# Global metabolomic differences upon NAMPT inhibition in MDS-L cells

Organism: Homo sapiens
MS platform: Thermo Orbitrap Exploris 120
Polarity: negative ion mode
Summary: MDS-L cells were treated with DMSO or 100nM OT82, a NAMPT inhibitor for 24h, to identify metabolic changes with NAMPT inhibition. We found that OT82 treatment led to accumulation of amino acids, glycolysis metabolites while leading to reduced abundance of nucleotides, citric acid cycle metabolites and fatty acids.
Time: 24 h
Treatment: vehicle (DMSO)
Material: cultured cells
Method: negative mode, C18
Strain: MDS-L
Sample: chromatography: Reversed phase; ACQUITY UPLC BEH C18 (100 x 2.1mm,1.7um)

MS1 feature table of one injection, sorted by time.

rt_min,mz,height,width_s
2.18,241.217,1.3e5,10
2.18,281.249,1.2e5,6
2.18,350.237,9.8e4,1
2.18,521.397,9.6e4,8
2.18,242.184,9.1e4,5
2.18,497.168,8.5e4,13
2.18,387.239,6.8e4,5
2.18,73.030,5.9e4,2
2.18,135.043,5.0e4,3
2.19,366.168,3.7e5,8
2.19,277.181,2.8e5,2
2.19,339.236,2.2e5,11
2.19,169.123,2.1e5,2
2.19,421.263,1.7e5,12
2.19,407.283,1.6e5,5
2.19,455.267,1.6e5,7
2.19,325.239,1.5e5,2
2.19,450.297,1.4e5,5
2.19,327.218,1.0e5,4
2.19,128.960,1.0e5,15
2.19,385.171,8.9e4,7
2.19,94.925,8.3e4,5
2.19,862.554,7.6e4,4
2.19,561.438,7.0e4,2
2.19,342.173,6.3e4,2
2.19,344.271,6.3e4,2
2.19,253.181,1.5e5,3
2.19,307.078,1.0e5,1
2.19,404.328,8.8e4,7
2.19,237.150,6.5e4,3
2.19,289.130,6.4e4,3
2.19,359.171,6.4e4,4
2.19,767.542,5.0e4,3
2.19,103.957,3.9e4,2
2.19,194.082,3.0e5,2
2.19,360.193,7.7e4,2
2.19,297.171,6.5e4,2
2.19,155.866,5.1e4,3
2.20,587.238,6.6e4,2
2.20,122.025,6.3e4,2
2.20,585.528,6.1e4,3
2.20,391.289,3.0e5,10
2.20,348.203,3.0e5,8
2.20,412.173,2.9e5,2
2.20,418.344,2.0e5,17
2.20,378.294,1.9e5,7
2.20,447.171,1.7e5,8
2.20,132.900,1.6e5,7
2.20,431.176,1.1e5,2
2.20,399.252,1.0e5,3
2.20,653.358,9.8e4,4
2.20,450.271,9.3e4,7
2.20,769.535,7.1e4,16
2.20,580.361,7.0e4,9
2.20,387.275,6.4e4,8
2.20,345.283,6.2e4,3
2.20,221.067,4.4e4,2
2.21,284.268,1.3e5,5
2.21,169.087,7.3e4,5
2.21,612.404,7.3e4,2
2.21,213.113,6.0e4,1
2.21,417.268,2.5e5,11
2.21,413.166,2.0e5,6
2.21,381.195,1.8e5,4
2.21,367.168,1.2e5,10
2.21,363.185,8.9e4,5
2.21,153.869,7.1e4,8
2.21,157.087,7.0e4,12
2.21,702.596,6.3e4,3
2.21,269.249,4.9e4,1
2.22,136.863,1.5e5,3
2.22,455.276,9.6e4,9
2.22,677.449,7.4e4,2
2.22,395.239,6.8e4,4
2.22,547.422,5.6e4,2
2.22,473.385,3.7e5,15
2.22,311.223,3.7e5,2
2.22,426.877,3.4e5,1
2.22,403.325,3.1e5,11
2.22,451.291,3.0e5,5
2.22,405.304,2.6e5,8
2.22,367.223,2.2e5,14
2.22,509.261,2.2e5,9
2.22,343.267,2.2e5,9
2.22,432.868,2.1e5,2
2.22,611.402,1.9e5,5
2.22,579.357,1.8e5,8
2.22,361.278,1.6e5,8
2.22,316.908,1.6e5,2
2.22,488.895,1.5e5,2
2.22,474.879,1.3e5,2
2.22,490.892,1.3e5,2
2.22,308.198,1.1e5,6
2.22,464.850,1.1e5,1
2.22,580.339,1.0e5,5
2.22,212.835,7.5e4,4
2.22,227.093,6.5e4,6
2.23,269.212,3.5e5,2
2.23,469.282,3.1e5,22
2.23,471.264,2.7e5,21
2.23,318.905,1.7e5,1
2.23,466.848,1.6e5,1
2.23,617.482,1.5e5,5
2.23,137.892,1.3e5,4
2.23,448.167,1.2e5,5
2.23,393.374,1.1e5,7
2.23,146.908,9.7e4,4
2.23,243.124,8.1e4,7
2.23,545.264,8.1e4,2
2.23,309.207,6.9e4,3
2.23,71.014,5.9e4,5
2.23,593.373,3.5e5,40
2.23,419.283,2.4e5,2
2.23,145.051,2.2e5,2
2.23,299.223,1.8e5,2
2.23,421.299,1.5e5,6
2.23,841.502,1.4e5,2
2.23,155.874,1.3e5,8
2.23,317.132,1.3e5,2
2.23,516.391,1.3e5,4
2.23,81.035,8.9e4,1
2.23,687.579,7.7e4,5
2.23,253.217,6.7e4,6
2.24,641.358,3.8e5,2
2.24,342.153,2.4e5,2
2.24,293.153,2.4e5,1
2.24,513.434,1.4e5,2
2.24,427.190,1.2e5,2
2.24,397.093,1.1e5,2
2.24,601.451,9.9e4,2
2.24,489.343,9.6e4,2
2.24,501.111,9.0e4,8
2.24,329.161,7.7e4,2
2.24,297.047,3.4e5,2
2.24,346.260,2.6e5,2
2.24,535.413,1.6e5,5
2.24,157.872,8.3e4,3
2.24,229.108,6.9e4,8
2.24,343.249,6.8e4,3
2.24,615.430,5.2e4,2
2.24,339.254,3.8e5,2
2.24,307.200,1.4e5,8
2.24,842.506,9.1e4,2
2.24,813.548,7.6e4,4
2.24,481.115,7.4e4,3
2.25,611.037,2.6e5,1
2.25,136.863,2.4e5,2
2.25,861.550,1.1e5,7
2.25,795.550,9.0e4,3
2.25,405.268,6.5e4,2
2.25,581.372,4.7e4,3
2.25,349.055,1.3e5,2
2.25,245.067,7.4e4,5
2.26,867.518,3.8e5,3
2.26,253.142,1.4e5,2
2.26,521.219,1.1e5,8
2.26,911.565,8.5e4,10
2.26,327.180,8.1e4,7
2.26,724.486,7.6e4,6
2.26,99.045,5.6e4,4
2.26,397.254,2.3e5,11
2.26,420.153,2.1e5,5
2.26,579.412,1.7e5,2
2.26,594.377,1.5e5,12
2.26,711.479,1.4e5,3
2.26,698.471,1.3e5,6
2.26,387.294,1.3e5,2
2.26,817.502,1.2e5,2
2.26,791.487,9.7e4,2
2.26,913.580,9.2e4,5
2.26,409.262,8.3e4,11
2.26,331.140,6.3e4,4
2.26,590.339,5.5e4,2
2.26,134.047,5.2e4,4
2.26,135.043,4.7e4,2
2.26,513.238,4.5e4,5
2.27,463.166,1.9e5,1
2.27,344.170,1.0e5,1
2.27,343.177,7.9e4,5
2.27,330.292,6.8e4,6
2.27,134.035,6.6e4,2
2.27,573.492,6.0e4,1
2.27,103.040,3.9e5,13
2.27,388.155,1.5e5,2
2.27,468.235,4.7e4,5
2.28,379.244,1.2e5,7
2.28,685.965,9.2e4,5
2.28,645.532,6.1e4,2
2.28,564.251,6.0e4,3
2.28,527.199,5.5e4,1
2.28,223.028,5.3e4,2
2.28,185.045,4.1e4,5
2.28,401.141,1.5e5,10
2.28,256.236,1.3e5,16
2.28,698.973,1.3e5,4
2.28,864.570,1.0e5,6
2.28,653.358,8.2e4,4
2.28,239.165,7.8e4,4
2.28,818.506,7.8e4,2
2.28,443.259,7.0e4,2
2.28,606.380,6.5e4,5
2.28,217.108,5.7e4,4
2.28,125.900,3.9e5,28
2.28,342.173,2.1e5,9
2.28,127.897,1.7e5,16
2.28,711.980,1.5e5,5
2.28,295.228,1.1e5,2
2.28,383.280,1.0e5,4
2.28,227.015,8.0e4,3
2.28,805.579,6.2e4,4
2.28,876.506,6.2e4,3
2.28,118.970,6.1e4,4
2.29,327.254,3.6e5,2
2.29,368.266,2.9e5,60
2.29,888.569,2.6e5,8
2.29,329.288,2.6e5,17
2.29,166.994,2.4e5,13
2.29,96.970,2.4e5,6
2.29,392.318,1.6e5,14
2.29,527.253,1.2e5,16
2.29,399.252,9.0e4,6
2.29,294.183,8.5e4,18
2.29,433.335,7.6e4,7
2.29,173.082,7.3e4,6
2.29,678.451,7.1e4,2
2.29,160.868,6.8e4,9
2.29,325.079,6.4e4,1
2.29,481.302,6.1e4,6
2.29,912.569,5.1e4,2
2.29,909.551,4.6e4,3
2.29,171.030,4.6e4,2
2.29,326.188,2.9e5,21
2.29,472.258,9.7e4,12
2.29,223.798,8.6e4,4
2.29,713.491,8.0e4,3
2.29,307.205,7.2e4,1
2.29,118.918,6.6e4,6
2.29,862.553,4.7e4,1
2.29,315.145,4.2e4,1
2.30,267.144,1.1e5,5
2.30,299.149,7.4e4,10
2.30,510.263,6.7e4,5
2.30,241.996,6.3e4,2
2.30,156.997,4.9e4,16
2.30,353.270,1.4e5,3
2.30,685.463,9.3e4,6
2.30,135.945,8.3e4,9
2.30,417.172,8.2e4,4
2.30,102.957,7.0e4,5
2.30,94.925,6.1e4,2
2.30,587.239,5.5e4,1
2.30,137.892,4.7e4,3
2.30,285.135,4.1e4,3
2.30,387.276,4.0e4,3
2.31,426.188,2.1e5,12
2.31,843.518,1.3e5,4
2.31,470.286,9.6e4,5
2.31,775.549,9.1e4,7
2.31,561.438,8.4e4,5
2.31,403.138,8.0e4,12
2.31,381.231,8.0e4,2
2.31,199.098,7.4e4,5
2.31,725.492,6.6e4,4
2.31,126.936,6.3e4,43
2.31,409.245,5.8e4,8
2.31,780.519,5.1e4,4
2.31,521.387,4.5e4,2
2.31,136.863,2.7e5,10
2.31,441.263,2.0e5,28
2.31,340.203,1.8e5,7
2.31,535.403,1.5e5,10
2.31,593.026,8.6e4,2
2.31,152.002,6.6e4,15
2.31,117.933,6.5e4,3
2.31,321.210,6.1e4,3
2.31,285.098,4.6e4,4
2.31,816.577,4.2e4,4
2.31,424.274,4.0e4,2
2.32,221.155,4.0e5,1
2.32,197.155,2.8e5,1
2.32,125.899,2.4e5,33
2.32,596.334,1.7e5,1
2.32,563.248,1.2e5,14
2.32,405.286,9.5e4,2
2.32,580.362,7.2e4,5
2.32,599.508,5.9e4,4
2.32,169.051,5.6e4,6
2.32,115.004,5.6e4,6
2.32,207.012,4.6e4,21
2.32,503.209,4.4e4,4
2.32,74.025,4.0e4,6
2.32,408.269,2.2e5,6
2.32,84.951,1.8e5,14
2.32,180.034,1.7e5,11
2.32,527.450,1.7e5,2
2.32,863.565,1.5e5,8
2.32,345.168,9.8e4,8
2.32,869.533,9.8e4,2
2.32,213.077,9.7e4,5
2.32,307.159,7.9e4,5
2.32,503.359,5.4e4,2
2.32,289.129,5.2e4,4
2.32,279.164,5.1e4,2
2.32,212.979,4.7e4,3
2.32,158.976,4.3e4,5
2.32,433.166,4.0e4,3
2.33,613.033,1.7e5,2
2.33,588.988,6.7e4,2
2.33,565.245,6.7e4,16
2.33,225.796,3.8e4,2
2.33,107.015,7.2e4,1
2.33,285.083,7.1e4,8
2.33,124.040,5.2e4,2
2.33,113.024,4.3e4,2
2.34,83.025,3.4e5,1
2.34,341.270,9.9e4,3
2.34,455.276,5.1e4,4
2.34,442.266,5.0e4,5
2.34,249.078,4.8e4,4
2.34,315.254,3.3e4,2
2.34,236.096,1.9e5,7
2.34,241.072,1.1e5,3
2.34,491.191,5.6e4,3
2.34,435.260,5.4e4,2
2.34,321.211,3.7e4,2
2.35,629.998,1.1e5,1
2.35,299.259,6.1e4,2
2.35,472.267,6.1e4,5
2.35,511.313,5.8e4,2
2.35,876.506,5.5e4,4
2.35,155.071,5.0e4,7
2.35,134.047,4.6e4,4
2.35,229.145,4.3e4,5
2.35,377.273,4.1e4,1
2.35,515.450,3.2e5,2
2.35,128.942,4.8e4,7
2.36,68.996,3.2e5,83
2.36,491.359,1.2e5,3
2.36,677.449,9.8e4,8
2.36,199.061,8.8e4,8
2.36,248.582,8.6e4,11
2.36,204.973,7.4e4,18
2.36,143.035,6.6e4,8
2.36,95.952,4.6e4,8
2.36,180.957,3.6e4,3
2.36,285.244,1.5e5,4
2.36,611.329,1.2e5,15
2.36,313.165,1.1e5,16
2.36,199.098,5.9e4,17
2.36,587.239,5.8e4,3
2.36,413.166,5.2e4,2
2.36,68.002,3.8e4,5
2.37,118.933,3.6e5,8
2.37,526.203,1.4e5,21
2.37,137.036,9.8e4,11
2.37,466.310,7.7e4,10
2.37,618.484,5.5e4,7
2.37,271.082,5.2e4,21
2.37,75.009,4.4e4,8
2.37,129.976,4.3e4,2
2.37,527.199,4.1e4,2
2.37,568.982,1.9e5,1
2.37,604.958,1.4e5,1
2.37,629.003,1.2e5,1
2.37,606.956,1.1e5,1
2.37,423.074,9.9e4,1
2.37,196.028,6.2e4,14
2.37,166.040,6.0e4,1
2.37,242.176,4.6e4,5
2.37,850.491,4.5e4,2
2.37,424.274,3.5e4,3
2.37,367.285,2.9e5,4
2.37,505.375,6.3e4,3
2.37,227.015,6.1e4,11
2.37,330.292,5.3e4,2
2.37,71.014,4.4e4,6
2.37,834.529,4.3e4,2
2.38,69.009,5.1e4,5
2.38,182.989,3.7e4,4
2.38,227.074,3.6e4,1
2.39,678.451,6.4e4,5
2.39,243.160,4.6e4,5
2.39,122.976,3.5e4,2
2.39,299.114,3.5e4,2
2.39,501.398,3.4e4,3
2.40,114.936,1.9e5,17
2.40,670.038,1.3e5,1
2.40,673.012,8.1e4,1
2.40,368.289,5.8e4,4
2.40,489.269,5.4e4,6
2.40,311.981,4.1e4,1
2.40,168.034,3.8e4,4
2.40,819.518,3.8e5,3
2.40,587.339,3.3e5,49
2.40,408.269,1.6e5,4
2.40,645.993,1.2e5,2
2.40,327.254,1.1e5,2
2.40,315.145,8.6e4,5
2.40,163.040,8.3e4,5
2.40,344.170,7.1e4,5
